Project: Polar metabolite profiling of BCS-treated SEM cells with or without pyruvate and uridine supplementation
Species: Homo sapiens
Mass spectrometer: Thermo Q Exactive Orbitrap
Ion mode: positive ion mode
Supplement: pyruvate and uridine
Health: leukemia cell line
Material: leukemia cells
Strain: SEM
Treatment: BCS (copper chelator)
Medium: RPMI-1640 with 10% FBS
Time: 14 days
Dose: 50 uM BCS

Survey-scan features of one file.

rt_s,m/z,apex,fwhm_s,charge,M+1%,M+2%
1110,648.650,4.0e4,14,-,-,-
1112,338.804,3.4e5,28,-,-,-
1112,218.865,1.3e5,19,-,-,-
1112,542.689,9.4e4,26,-,-,-
1112,504.733,7.0e4,12,-,-,-
1112,422.747,5.3e4,26,-,-,-
1112,606.750,5.1e4,23,-,-,-
1112,666.686,4.8e4,23,-,-,-
1112,628.729,4.7e4,12,-,-,-
1112,384.792,4.3e4,30,-,-,-
1112,457.269,4.2e4,26,-,-,-
1112,750.662,4.1e4,9,-,-,-
1112,626.666,4.0e4,9,-,-,-
1112,544.687,3.8e4,25,-,-,-
1113,260.857,1.4e5,19,-,-,-
1113,340.802,9.5e4,17,-,-,-
1113,482.750,7.1e4,26,-,-,-
1113,176.869,4.3e4,9,-,-,-
1113,125.096,4.2e4,103,-,-,-
1113,176.867,4.1e4,20,-,-,-
1113,766.637,4.1e4,23,-,-,-
1115,96.927,3.9e5,20,-,-,-
1115,354.778,2.5e5,23,-,-,-
1115,300.810,2.2e5,23,-,-,-
1115,420.749,1.5e5,26,-,-,-
1115,398.767,1.3e5,23,-,-,-
1115,239.148,1.2e5,113,-,-,-
1115,180.871,1.0e5,20,-,-,-
1115,138.919,7.1e4,28,-,-,-
1115,544.752,7.0e4,28,-,-,-
1115,177.054,6.5e4,104,-,-,-
1115,211.096,6.4e4,104,-,-,-
1115,582.705,5.8e4,20,-,-,-
1115,400.765,5.1e4,22,-,-,-
1115,429.237,5.1e4,31,-,-,-
1115,222.112,4.0e4,106,-,-,-
1115,127.111,3.8e4,103,-,-,-
1116,360.812,8.0e4,23,-,-,-
1116,234.839,5.1e4,19,-,-,-
1116,172.919,5.0e4,25,-,-,-
